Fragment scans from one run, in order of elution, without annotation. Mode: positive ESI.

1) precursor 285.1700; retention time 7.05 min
119.0661;5
121.1454;4
127.1180;5
163.1419;6
167.1896;10
172.2235;5
179.2186;4
183.2118;4
207.2272;3
209.2300;15
210.2016;9
211.2024;8
225.2505;8
227.2473;5
229.1626;11
231.2736;4
239.2243;15
243.2980;11
249.3098;7
253.2840;4
267.2445;100
268.2878;13

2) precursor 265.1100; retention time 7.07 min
109.1372;19
111.1376;25
114.0976;9
119.1143;76
123.1304;32
125.0179;27
127.1588;14
129.1202;100
155.0921;10
173.1049;13
177.1935;21
178.1458;9
191.1794;42
193.1512;14
195.2165;21
202.2347;20
218.2279;22
221.2343;12
223.2436;35
229.2223;70
233.1021;39
246.2763;49

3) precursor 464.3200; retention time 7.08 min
123.0568;6
283.2137;14
324.3755;6
362.3641;10
376.4387;9
377.4232;8
383.3376;10
387.3614;9
388.3576;40
390.4214;13
400.3958;10
401.3278;53
404.4272;6
406.3389;22
416.1746;9
418.4346;12
419.3618;80
428.3151;17
432.3781;8
445.4638;10
446.3726;100
447.3546;30

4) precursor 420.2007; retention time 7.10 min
121.1405;4
123.1444;5
139.1026;5
283.2675;10
292.3252;39
317.2853;5
336.3841;11
343.3708;8
357.3904;16
360.4307;11
362.4456;7
363.3779;4
369.4252;7
374.3755;30
375.4502;42
384.4724;11
385.3971;8
388.4464;31
389.4227;21
401.4239;8
402.4070;96
403.3253;100

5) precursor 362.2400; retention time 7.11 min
99.0896;10
113.1444;7
169.2049;10
209.1617;6
247.1790;24
248.1272;14
278.2075;11
279.2075;34
288.2623;10
291.3091;12
292.2699;28
293.3147;8
302.3505;11
303.3040;5
316.3576;6
317.3486;11
320.3551;11
330.4072;10
334.3803;5
343.3924;21
344.3564;100
345.2786;66

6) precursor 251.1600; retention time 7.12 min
112.9997;4
121.1588;4
123.1155;41
127.1430;2
137.1105;4
150.9994;2
154.1917;5
155.2021;3
175.2045;7
177.2104;4
179.1689;2
181.1948;6
187.1924;10
191.1930;14
193.2070;7
195.2266;9
205.2449;10
209.2239;7
215.1967;22
217.2237;3
233.2303;100
234.2216;8

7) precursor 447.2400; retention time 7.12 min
91.0543;3
130.1086;2
140.1434;12
171.1487;13
181.0231;3
227.1632;2
255.0149;2
290.0924;5
369.8897;2
378.1718;2
402.2382;100
443.8460;2

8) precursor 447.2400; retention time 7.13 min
123.1223;3
140.1651;2
169.9783;2
171.2155;13
181.2145;2
290.3010;2
331.3832;2
341.3860;1
345.4278;6
353.3752;2
370.3997;1
384.3742;6
387.4175;3
388.3439;5
389.4239;5
390.3354;2
401.3948;4
402.4300;100
403.4479;5
415.4768;4
429.5035;20
431.2536;7

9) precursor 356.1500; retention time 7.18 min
183.1966;6
193.1251;5
227.1988;6
228.2082;13
239.2709;4
241.2996;4
253.3100;8
254.3022;5
266.3279;4
272.2817;4
273.1767;7
279.1868;3
282.3523;9
293.3098;91
298.3107;4
299.3058;6
309.2237;6
311.3638;100
321.3458;20
337.3969;22
338.3180;88
339.2902;27

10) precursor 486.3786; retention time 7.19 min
138.1821;100
153.1853;13
267.3354;6
281.2639;5
327.2641;6
353.4121;5
369.3116;7
387.3140;94
405.4236;7
412.4111;8
423.3807;19
426.4877;9
427.4804;5
428.4162;79
429.7092;4
441.3838;13
451.4135;10
454.5427;6
467.4806;10
468.4670;46
469.4228;17
478.0014;5

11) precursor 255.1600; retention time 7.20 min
113.0713;3
123.1551;3
135.0883;2
137.1500;5
139.1364;2
140.1685;8
154.1281;10
155.1935;2
177.2268;2
179.2326;3
181.2099;3
193.1978;2
195.1773;29
196.0065;3
199.2481;1
209.2098;5
213.1945;2
219.2400;17
221.2445;2
227.1766;5
237.2430;100
238.2809;5

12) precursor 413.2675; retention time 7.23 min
88.1093;75
202.1530;8
255.1721;7
281.3379;5
297.2276;10
311.3044;6
312.9066;31
326.3380;43
339.3239;9
349.3962;7
350.2670;8
353.3408;15
355.3239;10
366.3976;6
367.3328;13
368.2900;100
369.1959;5
377.3665;7
381.4402;9
394.3662;26
395.3604;66
396.2081;30

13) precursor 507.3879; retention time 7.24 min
182.1806;2
360.3820;1
376.3905;26
377.2945;1
408.3820;4
443.1113;3
444.4290;100
449.3865;2
462.4226;37
489.4550;4
490.3985;2
507.3888;4

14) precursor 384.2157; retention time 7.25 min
107.0861;42
109.1011;61
111.0438;39
112.0746;37
119.0490;75
120.0523;42
123.1166;76
140.1070;47
140.1431;71
178.0490;32
187.0581;30
213.7760;37
301.3264;37
328.1606;100

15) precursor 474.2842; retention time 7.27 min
140.1778;9
260.1277;4
267.2283;4
281.2091;4
334.3716;9
335.3480;8
341.3139;15
342.3319;5
361.3880;12
362.3801;28
369.3421;5
387.2736;100
393.3397;4
397.3887;7
399.3971;12
400.4002;4
411.3850;9
413.4326;28
414.4167;17
429.4243;8
456.4201;20
457.3561;9

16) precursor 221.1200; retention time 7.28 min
99.0440;4
107.0492;3
121.0647;14
131.0490;2
135.0804;6
147.0804;3
149.0596;10
149.0959;11
151.0753;6
163.1116;5
165.0544;7
165.0906;6
175.0753;3
175.1116;9
177.0907;5
179.0700;6
179.1064;3
193.0856;57
203.1064;26
203.1428;4
203.1781;2
221.1169;100

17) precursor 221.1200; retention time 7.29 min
99.0810;6
109.1035;4
125.1319;4
133.1599;3
139.0937;1
147.1398;5
149.1731;15
151.1947;9
165.1753;12
165.9678;3
179.0667;9
193.2492;32
203.1943;100
203.7948;12
205.8482;2

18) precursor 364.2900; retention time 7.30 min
224.2800;1
248.2271;1
273.2545;5
277.3179;2
280.2876;5
281.2116;2
301.3183;3
304.3468;1
305.3758;3
306.3276;2
308.3514;1
319.2274;100
319.8553;5
320.8329;1
328.3417;2
329.3022;2
332.2651;2
334.3621;1
336.3237;4
345.4259;2
346.3365;19
347.3221;6

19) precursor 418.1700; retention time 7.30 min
123.1548;6
139.1700;3
255.3105;4
267.1806;4
281.3172;5
317.3595;4
330.3713;6
341.3965;5
342.4168;5
355.4100;16
359.4315;5
365.4159;4
369.3988;4
372.3402;38
373.3769;51
382.4568;5
385.6554;4
386.3870;9
387.3446;100
399.4551;23
400.3993;47
401.3548;42

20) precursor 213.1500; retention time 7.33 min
123.1250;1
125.1043;5
153.1994;17
155.1721;3
156.0638;1
167.1237;52
177.1711;7
185.1216;100
185.8141;10
195.2390;54

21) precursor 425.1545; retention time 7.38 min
210.2504;56
216.2597;26
277.2592;37
278.2732;57
279.2827;23
289.1661;16
308.2598;17
309.3455;29
323.3754;14
326.2352;16
337.3019;15
351.3981;20
365.3062;24
367.3737;15
379.2179;45
380.3370;21
389.4007;12
393.4117;11
395.4708;13
406.4050;33
407.3916;100
408.4185;29

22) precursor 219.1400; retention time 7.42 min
95.1316;1
99.1018;2
107.1444;4
111.1266;2
113.1214;3
123.1659;4
131.0569;1
149.1418;17
159.1379;8
161.1740;20
163.1677;19
163.8324;1
173.1425;17
173.9287;1
175.1502;14
178.1707;2
189.2311;1
191.1360;42
191.9937;1
201.1950;100
202.1043;4

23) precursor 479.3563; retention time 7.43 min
332.3305;3
366.4284;2
367.3857;7
378.3976;4
391.4714;2
392.3881;3
415.4093;3
416.4539;2
421.3196;9
432.4427;1
433.4860;14
434.4304;46
435.1423;2
442.8938;1
443.5172;2
444.4593;8
447.5277;2
460.5405;2
462.4814;100
463.1280;7

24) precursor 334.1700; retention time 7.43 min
166.0609;2
222.1234;2
250.1183;100
251.1027;1
274.1806;1
306.1807;8
316.1873;2
316.2267;2

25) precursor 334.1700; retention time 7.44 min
250.2668;100
251.2494;12
261.3041;1
274.3343;2
289.3541;2
302.3484;2
306.3073;19
307.1374;1
315.3866;1
316.3515;15
317.3080;4

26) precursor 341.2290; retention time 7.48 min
123.1502;4
141.0724;3
149.1050;2
169.1859;4
197.2104;2
228.1716;2
235.1791;2
239.1898;9
240.1735;7
241.0781;2
257.2353;7
268.2351;2
277.2536;10
295.3195;12
299.1579;3
305.2859;25
309.3099;100
310.0388;2
311.2606;2
313.2932;3
323.3398;56
324.3408;5

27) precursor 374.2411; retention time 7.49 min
121.1202;3
139.0345;2
140.1738;4
211.2633;3
255.3211;2
290.3413;11
291.3477;17
297.3243;2
300.3715;8
311.3844;30
316.3103;4
318.3471;84
319.2346;2
328.3946;19
329.3467;100
330.1582;7
339.3974;4
356.4313;52
357.3810;17

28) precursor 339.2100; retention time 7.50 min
95.0854;1
109.1011;1
119.0490;3
123.0801;1
123.1168;1
140.1432;1
149.0595;1
163.0725;16
209.1143;2
223.1302;2
233.1508;3
239.1254;3
245.1506;4
263.1613;100
283.1459;4
293.1722;5
293.2107;1
303.1950;3
309.2034;5
321.2062;3
321.2386;1
339.2132;25

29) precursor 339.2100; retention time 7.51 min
125.1437;2
203.1740;2
209.2583;2
223.2182;3
237.2546;3
238.3031;2
245.3022;3
261.2360;2
263.2953;100
264.0934;7
265.0518;2
266.1966;2
279.2856;7
280.2084;2
281.3066;6
283.2991;9
293.3672;10
297.3592;3
307.3605;7
309.3633;12
321.3721;48
322.2919;6

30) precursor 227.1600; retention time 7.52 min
99.1199;4
108.9434;2
113.1535;2
121.1214;2
125.9380;1
141.1054;1
143.1562;2
153.1479;45
153.9195;2
163.2111;4
165.9868;1
169.1805;15
170.0495;1
171.1767;5
171.9909;1
179.1808;2
182.0106;2
192.1406;1
198.1148;3
209.2533;100
210.1456;8

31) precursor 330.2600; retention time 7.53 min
123.1399;39
140.1503;12
141.0914;12
156.1869;11
169.1461;9
225.2601;11
229.2670;13
232.2816;7
246.2863;10
247.3047;12
254.2704;7
267.3090;38
271.2979;11
272.3180;6
274.3211;9
285.3391;54
286.6870;6
298.3041;7
302.3321;9
312.3266;100
313.2902;99
313.8915;8

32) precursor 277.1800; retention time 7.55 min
123.1547;5
141.0224;2
149.0729;28
149.8418;6
155.1456;13
159.1512;2
165.2138;3
167.1973;2
175.1275;2
178.9010;3
203.1620;19
205.2422;9
213.2157;2
219.1807;13
235.1901;8
241.2444;11
242.0996;2
245.2442;44
245.9537;2
247.2143;2
249.2805;7
259.2793;100

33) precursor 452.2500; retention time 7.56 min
338.3721;3
341.2000;2
377.3498;1
378.3300;2
388.4070;18
389.3898;100
390.4135;3
392.4307;3
393.4608;2
406.4627;10
407.3796;37
408.3320;1
409.7614;1
416.3932;2
417.4171;1
420.3386;3
433.6599;3
434.4283;27
435.4321;19

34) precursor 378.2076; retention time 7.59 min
183.2245;2
197.1890;2
209.1869;2
239.2783;1
267.2351;1
278.3338;3
293.2486;2
294.3374;1
319.2305;2
321.2988;4
323.3989;1
333.3021;3
334.3427;2
343.3458;3
347.2682;3
351.4000;1
360.3257;2
361.3444;31
362.3403;100

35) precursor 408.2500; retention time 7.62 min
138.1443;1
308.3490;100
334.3826;2
337.3545;1
345.4254;1
362.3823;15
363.3780;19
390.4266;30
391.4434;21

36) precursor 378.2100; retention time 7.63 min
277.1911;43
292.2015;31
294.1366;100
294.1896;34
359.2511;27
360.1863;27
360.2643;60

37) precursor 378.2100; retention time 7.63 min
95.1266;4
97.1255;7
111.0920;4
113.1241;5
149.0729;4
220.1972;4
262.3115;5
277.2885;67
292.3039;6
293.3056;5
294.2981;17
304.3717;11
315.3681;9
320.3680;9
322.2890;6
332.3423;10
333.3934;9
342.4117;8
346.3345;7
359.4282;23
360.3890;100
361.3556;20

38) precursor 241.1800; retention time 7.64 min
99.1369;5
113.1360;8
124.0289;3
137.1786;10
153.0312;13
155.2018;4
157.2059;9
167.2090;16
169.1786;6
181.2300;33
182.1418;4
193.2436;3
195.2358;90
196.0561;2
197.2221;10
205.2300;100
206.0865;6
209.2370;17

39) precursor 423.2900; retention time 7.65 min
123.1169;1
140.1434;1
259.1807;2
277.1908;100
350.2328;2
377.2628;6
378.2657;13

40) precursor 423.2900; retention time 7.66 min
123.1342;1
278.8657;1
291.3613;2
307.3774;1
321.3408;2
322.3674;3
335.4076;1
336.3658;1
350.4177;4
363.4437;3
364.4441;1
378.4269;100
379.2575;4
387.4655;2
391.4087;2
404.4390;2
405.4297;14
406.4557;7

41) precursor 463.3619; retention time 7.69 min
305.3551;3
323.3539;3
361.3354;3
364.3963;3
375.4372;4
376.3957;100
387.4232;8
388.3479;25
389.2913;4
390.4122;3
400.4365;7
403.3847;3
405.4183;17
418.4186;13
425.3041;2
427.3470;3
431.4574;4
444.6824;6
445.4603;22
446.4452;27
454.3304;16
454.9431;4

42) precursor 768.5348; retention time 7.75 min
393.4677;100
410.3639;9
438.3902;9
484.5239;10
539.4454;9
547.2193;11
553.5376;16
616.1165;14
620.5531;16
622.6178;12
640.4949;10
677.7201;9
679.1958;9
687.7367;14
708.5985;15
712.8572;18
728.0295;16
732.4316;11
733.7866;14
736.8330;10
750.7371;30
751.4135;14

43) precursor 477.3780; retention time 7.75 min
367.4529;1
376.4249;100
377.4594;67
378.4673;10
379.1720;1
388.4733;1
390.4722;2
414.4582;2
417.4373;2
418.4424;2
419.4429;7
432.3701;8
441.2774;2
445.5227;1
458.4827;2
459.4994;9
460.4807;6

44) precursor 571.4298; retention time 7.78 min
124.1574;31
153.1626;1
195.1456;7
196.2289;100
196.8535;13
371.3946;4
376.4179;2
553.5699;2

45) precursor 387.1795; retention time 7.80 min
97.1083;6
103.1369;3
109.1135;4
119.1271;12
127.0923;33
137.0934;5
145.0381;7
203.1852;3
233.2929;8
245.2055;8
263.2237;32
263.9754;3
265.2074;18
266.0463;2
281.2899;100
283.3427;2
369.3528;9

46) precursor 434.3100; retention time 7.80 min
268.1765;2
269.2995;2
283.1354;2
370.3233;1
371.2631;6
376.3921;15
388.3670;20
389.3352;100
390.3549;3
416.4186;3

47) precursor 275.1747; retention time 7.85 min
137.1107;3
149.1512;6
151.1386;3
153.1697;3
154.1094;1
171.2088;1
201.2092;1
202.1371;2
207.2240;7
218.2558;14
219.1912;100
219.8091;10
229.2781;8
239.1795;3
257.2906;31
258.1767;4

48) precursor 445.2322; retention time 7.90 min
139.0750;9
181.2165;8
195.2229;6
237.0724;6
307.2835;7
322.1579;9
325.3350;5
339.3836;10
341.1712;10
355.8366;6
362.3646;4
369.1276;9
385.3936;8
387.3501;13
400.3591;16
401.7030;4
410.4778;8
413.2931;19
427.5024;42
429.2576;100
436.3772;6
438.8364;5

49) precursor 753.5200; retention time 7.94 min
154.1726;5
200.8023;7
259.1334;9
275.1670;9
291.1835;15
292.1845;8
302.1753;8
306.3679;7
345.1467;8
363.8799;7
376.2616;37
377.2620;100
378.2657;40
409.1467;6
482.8391;6
546.0988;9
617.0591;7
631.4609;7

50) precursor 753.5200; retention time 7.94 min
376.4130;51
377.4022;100
378.4091;63

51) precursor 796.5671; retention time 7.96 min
359.4174;44
369.4017;48
407.4144;18
429.5018;21
443.3286;19
456.7853;20
483.5233;41
487.3616;25
529.7002;19
530.3613;36
589.1807;26
611.7976;38
613.8434;23
621.5254;30
623.8987;24
631.5405;23
641.7954;44
749.0643;91
758.1403;36
761.5439;19
767.5258;44
779.6924;100

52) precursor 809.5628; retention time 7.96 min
376.3750;28
414.3706;7
416.2925;42
420.4871;4
432.4608;11
433.3516;9
434.3792;100
551.6635;6
619.5173;5
637.5862;6
658.6816;4
677.4556;7
680.3834;6
712.0002;7
735.7095;11
746.3834;4
751.5043;5
773.5913;5
775.9746;4
777.7561;11
791.6440;16
792.5554;7

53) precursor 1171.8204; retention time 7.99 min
293.1739;53
326.2733;29
461.1862;17
486.0610;21
577.4431;31
652.2637;16
726.3735;13
823.6741;14
842.7410;32
908.8423;24
1001.0944;30
1029.8271;43
1042.1875;15
1057.5634;15
1067.7083;24
1090.2549;31
1093.9921;78
1105.6470;18
1121.3003;26
1143.2042;16
1153.8378;18
1155.1841;100

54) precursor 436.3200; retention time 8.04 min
105.0846;1
211.0225;1
240.2946;1
242.2659;1
256.3189;2
273.3167;2
284.8728;2
298.2248;4
303.2629;2
324.2719;1
334.1602;1
349.2744;3
376.3497;19
377.3849;100
378.3838;13
379.2663;1
391.4749;6
392.9424;2
408.4462;1
418.4318;17
419.3704;70
420.3924;3

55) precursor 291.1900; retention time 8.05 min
135.0175;9
139.1187;4
149.1741;28
177.1231;7
178.8927;8
203.2403;19
205.2608;15
206.7549;8
209.2487;100
221.2549;6
223.1611;5
231.1927;26
233.2606;34
237.1093;9
245.1837;52
246.0973;10
272.3036;19

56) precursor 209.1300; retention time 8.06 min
108.1077;5
111.0698;2
126.0580;100
135.1233;9
140.9958;1
148.1645;2
150.0400;5
153.0963;59
167.2162;23
176.0782;2
181.2297;39
193.0995;1

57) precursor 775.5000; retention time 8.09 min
91.0381;1
171.1379;5
186.8147;1
252.0487;1
376.2574;2
382.2100;2
398.2408;60
399.2441;100
400.2469;54
555.1336;2
614.2381;1
681.6785;2
682.4477;1
703.3395;1
728.7623;2
755.6774;1
757.5373;2

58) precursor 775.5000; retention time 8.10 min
398.3571;56
399.3423;100
400.3274;62
400.9340;4
758.7542;1

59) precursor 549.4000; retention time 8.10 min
98.0964;8
156.1381;100
173.1647;1
174.1486;80
376.2594;11

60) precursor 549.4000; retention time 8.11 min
156.1852;10
174.1812;17
376.4015;53
377.3205;3
531.5316;100
532.2449;5

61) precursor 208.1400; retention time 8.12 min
102.9439;10
125.1569;19
126.1311;100
152.0604;33
191.2448;76

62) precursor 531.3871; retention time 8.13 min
376.4341;100
377.1241;12
471.5260;1

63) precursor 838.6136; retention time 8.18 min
208.1550;32
461.4576;24
463.3901;46
478.4398;23
631.8298;99
644.5800;21
650.8444;54
653.7679;82
668.6923;22
706.1124;27
731.1410;26
742.0986;22
751.7611;42
756.6143;23
775.9758;22
795.2618;25
799.7609;22
803.8718;24
807.6746;32
820.6588;100
821.7866;67
830.3748;31

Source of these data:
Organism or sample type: Homo sapiens
MS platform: LTQ Orbitrap Velos
Sample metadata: material: primary human airway epithelial cells; method: lipidomics LC-MS/MS positive mode, HSS T3 column, LTQ Orbitrap Velos; time: 36 h; treatment: icMERS-CoV infection
Dataset: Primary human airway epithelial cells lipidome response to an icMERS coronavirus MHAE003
